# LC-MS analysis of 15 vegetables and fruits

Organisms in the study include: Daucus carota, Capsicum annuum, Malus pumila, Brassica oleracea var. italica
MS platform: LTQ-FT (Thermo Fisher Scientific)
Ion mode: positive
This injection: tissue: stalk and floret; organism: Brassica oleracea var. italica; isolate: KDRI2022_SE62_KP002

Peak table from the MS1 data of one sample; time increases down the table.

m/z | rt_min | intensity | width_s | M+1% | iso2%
613.707 | 5.16 | 1.0e4 | 15 | - | -
199.029 | 5.22 | 7.9e3 | 95 | - | -
614.739 | 5.33 | 1.1e4 | 128 | - | -
224.011 | 5.33 | 1.0e4 | 99 | - | -
677.020 | 5.38 | 1.3e4 | 124 | - | -
612.644 | 5.38 | 8.7e3 | 178 | - | -
673.218 | 5.41 | 1.2e4 | 56 | - | -
182.985 | 5.45 | 8.4e3 | 254 | - | -
227.982 | 5.49 | 1.2e4 | 225 | - | -
675.750 | 5.71 | 1.2e4 | 32 | - | -
249.206 | 5.77 | 1.8e4 | 245 | 17 | -
391.283 | 5.82 | 1.8e4 | 239 | - | -
199.988 | 5.91 | 1.8e4 | 182 | - | -
843.093 | 5.97 | 7.6e3 | 124 | - | -
287.221 | 6.08 | 1.2e4 | 245 | - | -
673.219 | 6.37 | 1.0e4 | 73 | - | -
614.739 | 7.78 | 8.8e3 | 71 | - | -
309.974 | 9.52 | 7.9e4 | 32 | - | -
327.984 | 9.52 | 7.3e4 | 32 | - | -
378.995 | 9.52 | 5.3e4 | 32 | - | -
538.936 | 9.61 | 1.3e5 | 25 | - | -
962.237 | 9.61 | 9.7e4 | 32 | - | -
584.891 | 9.61 | 9.0e4 | 25 | - | -
400.939 | 9.61 | 8.8e4 | 28 | - | -
402.937 | 9.61 | 6.6e4 | 32 | - | -
351.000 | 9.61 | 5.8e4 | 28 | - | -
194.059 | 9.61 | 5.2e4 | 32 | - | -
751.774 | 9.61 | 4.7e4 | 44 | - | -
220.981 | 9.61 | 3.6e4 | 24 | - | -
197.040 | 9.68 | 1.2e5 | 36 | - | -
671.961 | 9.68 | 1.1e5 | 36 | - | -
426.953 | 9.68 | 1.1e5 | 32 | - | -
610.564 | 9.68 | 9.1e4 | 32 | - | -
711.902 | 9.68 | 8.7e4 | 20 | - | -
582.894 | 9.68 | 8.3e4 | 25 | - | -
670.706 | 9.68 | 7.7e4 | 36 | - | -
712.908 | 9.68 | 6.9e4 | 28 | - | -
583.893 | 9.68 | 6.6e4 | 24 | - | -
355.980 | 9.68 | 5.8e4 | 32 | - | -
371.958 | 9.68 | 5.0e4 | 32 | - | -
674.481 | 9.73 | 1.3e5 | 32 | - | -
967.424 | 9.73 | 1.2e5 | 15 | - | -
615.791 | 9.73 | 1.1e5 | 32 | - | -
959.678 | 9.73 | 8.2e4 | 28 | - | -
213.018 | 9.73 | 7.9e4 | 19 | - | -
208.039 | 9.73 | 7.3e4 | 32 | - | -
839.161 | 9.73 | 6.3e4 | 28 | - | -
146.030 | 9.73 | 6.1e4 | 41 | - | -
174.025 | 9.73 | 5.9e4 | 24 | - | -
281.943 | 9.80 | 1.3e5 | 24 | - | -
439.931 | 9.80 | 1.1e5 | 24 | - | -
283.940 | 9.80 | 1.0e5 | 24 | - | -
308.955 | 9.80 | 9.4e4 | 36 | - | -
285.939 | 9.80 | 5.2e4 | 24 | - | -
324.206 | 10.13 | 2.7e4 | 43 | - | -
828.296 | 10.20 | 1.0e5 | 20 | - | -
666.244 | 10.20 | 4.5e4 | 20 | - | -
493.242 | 10.40 | 9.0e4 | 17 | - | -
279.202 | 10.40 | 7.4e4 | 17 | - | -
347.137 | 10.40 | 4.3e4 | 14 | - | -
477.269 | 10.40 | 4.3e4 | 17 | - | -
623.378 | 10.40 | 3.6e4 | 17 | - | -
492.235 | 10.40 | 3.2e4 | 14 | - | -
309.165 | 10.46 | 5.8e4 | 21 | - | -
164.074 | 10.58 | 6.0e4 | 41 | - | -
470.051 | 10.64 | 6.4e4 | 18 | - | -
294.195 | 10.64 | 5.2e4 | 21 | - | -
156.077 | 10.70 | 4.0e4 | 41 | - | -
358.834 | 10.76 | 8.2e4 | 11 | - | -
287.162 | 10.76 | 3.5e4 | 30 | - | -
358.949 | 10.82 | 7.8e4 | 15 | - | -
405.867 | 10.82 | 6.9e4 | 15 | - | -
298.801 | 10.88 | 1.2e5 | 16 | - | -
448.752 | 10.88 | 9.1e4 | 20 | - | -
806.531 | 10.88 | 8.7e4 | 23 | - | -
1120.607 | 10.88 | 4.8e4 | 30 | - | -
670.704 | 10.88 | 4.2e4 | 52 | - | -
382.762 | 10.94 | 1.3e5 | 20 | - | -
550.686 | 11.01 | 1.2e5 | 20 | - | -
716.606 | 11.01 | 1.0e5 | 23 | - | -
449.057 | 11.01 | 4.2e4 | 34 | - | -
342.106 | 11.08 | 1.2e5 | 20 | - | -
285.990 | 11.14 | 1.3e5 | 20 | - | -
369.952 | 11.14 | 1.2e5 | 16 | - | -
453.913 | 11.14 | 1.0e5 | 12 | - | -
736.497 | 11.35 | 1.0e5 | 30 | - | -
562.953 | 11.41 | 1.0e5 | 24 | - | -
751.765 | 11.41 | 1.0e5 | 24 | - | -
967.425 | 11.48 | 1.2e5 | 42 | - | -
189.134 | 11.71 | 1.0e5 | 12 | - | -
839.158 | 11.80 | 7.9e4 | 55 | - | -
847.071 | 11.85 | 8.2e4 | 59 | - | -
846.067 | 11.96 | 8.5e4 | 37 | - | -
670.705 | 12.01 | 9.0e4 | 65 | - | -
736.476 | 12.05 | 9.2e4 | 30 | - | -
1124.106 | 12.10 | 9.6e4 | 111 | - | -
262.103 | 12.20 | 9.2e4 | 14 | - | -
291.119 | 12.27 | 1.2e5 | 22 | - | -
959.684 | 12.40 | 7.3e4 | 32 | - | -
254.069 | 12.46 | 1.2e5 | 13 | - | -
264.107 | 12.46 | 1.1e5 | 14 | - | -
307.102 | 12.46 | 9.4e4 | 10 | - | -
284.079 | 12.51 | 1.2e5 | 20 | - | -
679.215 | 12.51 | 9.9e4 | 16 | - | -
328.091 | 12.51 | 9.7e4 | 29 | - | -
385.145 | 12.57 | 6.6e4 | 16 | - | -
304.083 | 12.62 | 7.3e4 | 13 | - | -
324.115 | 12.62 | 4.0e4 | 29 | - | -
215.017 | 12.67 | 5.1e4 | 19 | - | -
280.066 | 12.88 | 1.1e5 | 18 | - | -
326.053 | 12.88 | 6.4e4 | 17 | - | -
298.076 | 12.88 | 6.3e4 | 18 | - | -
656.206 | 12.92 | 4.7e4 | 21 | - | -
416.175 | 12.98 | 5.7e4 | 20 | - | -
343.122 | 13.02 | 1.1e5 | 16 | - | -
1044.376 | 13.02 | 7.4e4 | 20 | - | -
280.084 | 13.02 | 5.2e4 | 11 | - | -
116.070 | 13.06 | 9.8e4 | 17 | - | -
684.253 | 13.06 | 7.9e4 | 17 | - | -
652.226 | 13.06 | 6.5e4 | 16 | - | -
277.103 | 13.06 | 6.3e4 | 17 | - | -
459.125 | 13.06 | 3.9e4 | 20 | - | -
458.252 | 13.11 | 5.7e4 | 17 | - | -
674.481 | 13.15 | 1.2e5 | 42 | - | -
703.267 | 13.15 | 9.3e4 | 23 | - | -
162.076 | 13.15 | 9.2e4 | 14 | - | -
562.953 | 13.15 | 7.0e4 | 19 | - | -
1122.348 | 13.15 | 6.0e4 | 14 | - | -
337.160 | 13.20 | 7.3e4 | 31 | - | -
562.068 | 13.20 | 4.1e4 | 25 | - | -
448.166 | 13.26 | 9.3e4 | 23 | - | -
361.152 | 13.26 | 8.6e4 | 20 | - | -
623.214 | 13.30 | 1.1e5 | 11 | - | -
205.118 | 13.30 | 1.1e5 | 11 | - | -
527.132 | 13.30 | 1.0e5 | 11 | - | -
228.050 | 13.30 | 8.6e4 | 21 | - | -
495.154 | 13.30 | 7.3e4 | 11 | - | -
383.165 | 13.30 | 6.4e4 | 14 | - | -
353.118 | 13.30 | 6.3e4 | 14 | - | -
415.101 | 13.34 | 8.7e4 | 11 | - | -
591.225 | 13.34 | 6.1e4 | 11 | - | -
462.181 | 13.34 | 3.4e4 | 14 | - | -
204.087 | 13.39 | 6.2e4 | 29 | - | -
846.072 | 13.39 | 3.9e4 | 30 | - | -
807.215 | 13.44 | 1.2e5 | 19 | - | -
244.092 | 13.50 | 1.1e5 | 14 | - | -
769.259 | 13.54 | 1.2e5 | 15 | - | -
193.071 | 13.54 | 1.1e5 | 13 | - | -
654.166 | 13.54 | 6.7e4 | 12 | - | -
941.294 | 13.57 | 1.2e5 | 20 | 53 | -
1046.382 | 13.57 | 7.9e4 | 13 | - | -
324.207 | 13.57 | 3.8e4 | 14 | - | -
953.290 | 13.57 | 3.6e4 | 12 | - | -
799.269 | 13.62 | 1.3e5 | 15 | - | -
1091.351 | 13.62 | 1.2e5 | 20 | - | -
989.326 | 13.62 | 1.1e5 | 15 | - | -
957.287 | 13.62 | 9.8e4 | 18 | - | -
1020.362 | 13.62 | 7.4e4 | 18 | - | -
1089.330 | 13.62 | 7.0e4 | 14 | - | -
358.081 | 13.62 | 6.1e4 | 12 | - | -
471.168 | 13.62 | 5.1e4 | 18 | - | -
321.092 | 13.62 | 4.6e4 | 18 | - | -
1077.374 | 13.62 | 4.4e4 | 12 | - | -
1178.390 | 13.62 | 3.7e4 | 18 | - | -
340.123 | 13.65 | 1.0e5 | 14 | - | -
485.147 | 13.65 | 8.1e4 | 16 | - | -
207.050 | 13.65 | 7.1e4 | 21 | - | -
189.039 | 13.65 | 6.4e4 | 20 | - | -
314.107 | 13.65 | 6.3e4 | 18 | - | -
339.090 | 13.65 | 4.6e4 | 10 | - | -
868.759 | 13.70 | 9.7e4 | 10 | - | -
1044.370 | 13.70 | 5.7e4 | 16 | - | -
883.303 | 13.74 | 1.2e5 | 16 | - | -
754.269 | 13.74 | 7.4e4 | 13 | - | -
765.226 | 13.74 | 7.0e4 | 13 | - | -
800.273 | 13.74 | 5.8e4 | 16 | - | -
710.268 | 13.74 | 5.1e4 | 18 | - | -
795.221 | 13.74 | 5.0e4 | 17 | - | -
739.261 | 13.78 | 8.9e4 | 16 | - | -
797.254 | 13.78 | 7.0e4 | 13 | - | -
1034.349 | 13.78 | 5.1e4 | 16 | - | -
751.772 | 13.95 | 1.1e5 | 10 | - | -
959.661 | 13.95 | 9.4e4 | 32 | - | -
670.704 | 14.00 | 1.1e5 | 17 | - | -
1122.360 | 14.00 | 7.4e4 | 41 | - | -
845.063 | 14.00 | 6.9e4 | 26 | - | -
579.236 | 14.06 | 9.6e4 | 16 | - | -
455.082 | 14.20 | 1.3e5 | 19 | - | -
624.236 | 14.33 | 8.9e4 | 19 | - | -
274.092 | 14.33 | 4.9e4 | 11 | - | -
265.121 | 14.64 | 1.1e5 | 20 | - | -
587.105 | 14.64 | 7.0e4 | 26 | - | -
344.090 | 14.64 | 2.8e4 | 23 | - | -
796.250 | 14.72 | 1.3e5 | 21 | 28 | -
260.197 | 14.72 | 1.0e5 | 23 | - | -
269.160 | 14.72 | 8.5e4 | 27 | - | -
288.202 | 14.72 | 7.3e4 | 29 | - | -
295.114 | 14.72 | 7.2e4 | 25 | - | -
381.078 | 14.72 | 4.9e4 | 82 | - | -
374.110 | 14.72 | 2.7e4 | 21 | - | -
